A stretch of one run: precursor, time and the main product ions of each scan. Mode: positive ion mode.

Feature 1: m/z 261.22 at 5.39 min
<mz>67.0548 79.0547 81.0703 93.0702 95.0858 105.0701 107.0857 119.0857 121.1013 131.0857 133.1011 135.1167 145.1009 147.1168 149.1323 159.1168 243.2103 261.2213</mz>
<intensity>44 57 65 100 54 27 86 25 73 27 27 50 36 26 34 26 48 48</intensity>

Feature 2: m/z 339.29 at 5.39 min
<mz>55.0549 67.0548 69.0704 71.0861 79.0547 81.0703 83.0859 93.0702 95.0859 97.1015 99.0808 107.0857 109.1014 121.1012 123.1169 135.1166 137.1325 149.1324</mz>
<intensity>8 85 17 7 8 100 14 15 88 8 8 14 38 15 15 14 9 11</intensity>

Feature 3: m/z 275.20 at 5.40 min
<mz>67.0548 69.0704 79.0546 81.0704 83.0860 91.0546 93.0703 95.0859 105.0701 107.0857 119.0857 121.1010 131.0855 133.1011 145.1009 147.1167 159.1164 275.2003</mz>
<intensity>33 24 19 41 23 54 24 28 90 30 73 21 24 100 31 61 21 89</intensity>

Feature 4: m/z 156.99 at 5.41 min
<mz>74.9380 92.9484 97.0079 106.9921 115.9641 125.0025 133.9745</mz>
<intensity>30 11 5 13 100 17 19</intensity>

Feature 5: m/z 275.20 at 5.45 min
<mz>57.0345 67.0553 69.0709 81.0708 91.0552 93.0708 95.0865 105.0708 107.0864 119.0864 131.0864 133.1020 145.1020 147.1176 159.1178 161.1334 219.1756 275.2020</mz>
<intensity>21 24 22 32 53 28 28 81 25 84 29 100 30 77 29 20 54 83</intensity>

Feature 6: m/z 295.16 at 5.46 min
<mz>67.0552 81.0707 93.0710 95.0863 153.0921 179.0712 181.0869 183.0659 207.1028 210.0533 219.1752 220.1788 225.0768 226.0804 249.1500</mz>
<intensity>3 4 3 4 5 12 4 3 4 30 3 12 100 5 4</intensity>

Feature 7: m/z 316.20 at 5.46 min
<mz>60.0453 107.0867 187.1126 188.1163 199.1135 213.0923 227.1440 293.1436 316.1977</mz>
<intensity>12 4 100 18 12 11 12 6 5</intensity>

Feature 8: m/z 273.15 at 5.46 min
<mz>69.0345 69.0709 157.0655 171.0815 175.0762 177.0920 189.0556 189.0915 203.0716 203.1077 204.0792 205.0826 230.0948 231.1030 273.1498</mz>
<intensity>3 11 4 5 5 10 26 4 7 14 100 6 6 8 73</intensity>

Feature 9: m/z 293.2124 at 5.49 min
<mz>55.0551 57.0345 67.0551 69.0708 79.0551 81.0708 83.0864 91.0550 93.0707 95.0499 95.0862 105.0706 107.0862 119.0864 121.1020 131.0862 133.1017 219.1752</mz>
<intensity>14 24 18 12 18 29 12 18 24 15 26 17 24 17 17 17 20 100</intensity>

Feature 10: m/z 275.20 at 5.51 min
<mz>55.0552 67.0551 69.0709 81.0708 83.0862 91.0551 93.0708 95.0864 105.0707 107.0863 119.0862 131.0863 133.1018 145.1017 147.1175 159.1174 219.1750 275.2016</mz>
<intensity>26 22 26 41 20 53 31 36 78 28 71 28 100 30 66 25 28 79</intensity>

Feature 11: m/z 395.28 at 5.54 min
<mz>57.0705 81.0704 98.0970 182.1543 311.1177 312.1209 395.2772</mz>
<intensity>3 4 100 18 57 5 13</intensity>

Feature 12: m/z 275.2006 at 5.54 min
<mz>55.0549 67.0548 79.0547 81.0703 91.0546 93.0702 95.0858 105.0701 107.0493 107.0857 109.1014 119.0856 121.1012 133.1011 145.1010 147.1167 149.0960 275.2003</mz>
<intensity>35 58 61 43 44 54 31 68 24 65 39 65 30 75 28 55 100 60</intensity>

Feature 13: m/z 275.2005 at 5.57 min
<mz>55.0549 67.0548 79.0547 81.0703 91.0546 93.0702 95.0858 105.0701 107.0857 109.1013 119.0856 121.1012 131.0853 133.1011 145.1010 147.1167 149.0959 275.2003</mz>
<intensity>33 46 41 37 37 39 28 62 57 33 76 26 26 79 30 61 100 74</intensity>

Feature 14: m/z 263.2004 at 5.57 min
<mz>57.0706 67.0548 79.0548 81.0339 81.0704 83.0859 93.0702 95.0495 95.0859 107.0858 109.1014 119.0857 121.1013 133.1010 135.1170 137.0960 147.1167 263.2003</mz>
<intensity>30 100 48 40 89 31 78 38 96 53 86 41 42 44 30 41 37 35</intensity>

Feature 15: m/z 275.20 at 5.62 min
<mz>55.0551 67.0551 79.0551 81.0707 91.0550 93.0707 95.0863 105.0706 107.0862 119.0862 121.1018 131.0862 133.1017 145.1019 147.1173 149.0967 161.1328 275.2016</mz>
<intensity>25 25 30 32 49 35 23 76 31 67 19 20 84 24 70 24 19 100</intensity>

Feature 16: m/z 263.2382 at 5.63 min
<mz>57.0708 67.0552 69.0708 79.0551 81.0708 83.0863 93.0707 95.0863 107.0862 109.1019 121.1019 123.1175 133.1019 135.1177 147.1174 161.1331 245.2275 263.2382</mz>
<intensity>19 65 18 18 100 21 34 97 20 61 30 26 24 18 16 17 21 23</intensity>

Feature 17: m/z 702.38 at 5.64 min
<mz>347.0951 539.3206 540.3240 541.3257 702.3766</mz>
<intensity>6 100 49 4 52</intensity>

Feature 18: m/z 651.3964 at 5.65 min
<mz>174.9900 176.9854 181.0317 185.0105 187.0055 189.0051 191.0009 193.0319 195.0471 201.0223 203.0014 203.0188 205.0154 217.0168 239.0368 335.1501 336.1549 337.1467</mz>
<intensity>27 41 27 25 41 68 100 23 27 25 26 27 40 26 28 31 39 95</intensity>

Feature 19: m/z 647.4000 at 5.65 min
<mz>283.1150 329.1205 331.1348 332.1546 333.1509 334.1545 350.1643 351.1613</mz>
<intensity>5 4 20 14 100 8 3 14</intensity>

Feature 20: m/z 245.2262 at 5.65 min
<mz>67.0548 81.0704 91.0546 93.0703 95.0858 105.0700 107.0858 109.1014 119.0856 121.1013 133.1011 135.1168 147.1167 149.1323 161.1323 163.1480 175.1481 245.2262</mz>
<intensity>44 58 39 53 68 27 45 32 53 71 78 30 66 31 94 49 57 100</intensity>

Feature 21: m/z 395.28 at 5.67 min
<mz>81.0703 98.0967 182.1537 311.1170 312.1192 395.2772</mz>
<intensity>3 100 18 54 5 13</intensity>

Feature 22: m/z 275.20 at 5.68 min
<mz>55.0552 67.0552 69.0709 79.0552 81.0708 91.0551 93.0708 95.0864 105.0708 107.0500 107.0865 119.0864 131.0863 133.1020 145.1019 147.1177 149.0969 275.2021</mz>
<intensity>30 26 22 32 37 46 29 32 86 26 40 77 26 100 25 57 34 81</intensity>

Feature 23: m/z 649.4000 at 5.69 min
<mz>169.0170 170.9962 174.9910 179.0377 185.0123 189.0068 197.0119 199.0276 203.0234 209.0126 211.0281 223.0285 225.0440 237.0445 251.0596 333.1415 334.1573 335.1536</mz>
<intensity>20 20 44 25 40 84 20 20 33 19 24 22 21 29 20 25 24 100</intensity>

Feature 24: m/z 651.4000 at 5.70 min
<mz>174.9915 176.9863 181.0338 185.0290 187.0079 189.0069 191.0024 193.0341 195.0495 201.0236 205.0180 213.0235 217.0185 225.0236 239.0384 335.1603 336.1575 337.1501</mz>
<intensity>21 27 23 18 31 45 72 19 17 18 34 21 27 21 28 27 35 100</intensity>

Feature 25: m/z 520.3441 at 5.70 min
<mz>60.0819 86.0976 104.1082 125.0009 184.0748</mz>
<intensity>7 26 77 9 100</intensity>

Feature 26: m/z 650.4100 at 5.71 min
<mz>169.0169 174.9915 179.0380 183.0331 185.0122 189.0070 193.0534 199.0279 203.0226 211.0278 215.0226 223.0279 225.0434 237.0439 251.0595 335.1547 336.1568 337.1493</mz>
<intensity>19 34 21 16 27 85 20 17 26 19 29 22 18 22 17 100 33 26</intensity>

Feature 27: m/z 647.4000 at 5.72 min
<mz>283.1158 285.1314 329.1204 331.1366 332.1565 333.1529 334.1558 351.1629</mz>
<intensity>6 4 4 22 18 100 9 15</intensity>

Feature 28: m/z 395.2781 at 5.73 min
<mz>98.0972 182.1546 294.0910 311.1182 395.2784</mz>
<intensity>100 15 4 53 93</intensity>

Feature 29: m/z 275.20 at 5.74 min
<mz>55.0550 67.0550 69.0706 79.0549 81.0706 91.0548 93.0705 95.0861 105.0704 107.0497 107.0860 109.1016 119.0860 131.0858 133.1015 147.1170 149.0963 275.2011</mz>
<intensity>37 40 31 42 45 55 41 33 98 39 44 29 100 34 86 62 45 91</intensity>

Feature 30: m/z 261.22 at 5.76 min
<mz>63.9053 67.0548 79.0546 81.0704 93.0702 95.0859 107.0857 121.1012 131.0853 133.1008 135.1167 145.1008 147.1166 149.1326 163.1481 173.1323 243.2105 261.2208</mz>
<intensity>40 41 48 64 82 61 65 60 46 39 55 45 36 36 34 42 100 69</intensity>

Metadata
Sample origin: Euphorbiaceae
Instrument: Q-Exactive Plus
Preparation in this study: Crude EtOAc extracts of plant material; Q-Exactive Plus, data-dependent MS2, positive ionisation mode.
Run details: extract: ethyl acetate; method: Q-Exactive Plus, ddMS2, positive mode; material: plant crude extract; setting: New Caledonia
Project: New Caledonian Euphorbiaceae part1
Keywords: euphorbiaceae, new-caledonia
Accession: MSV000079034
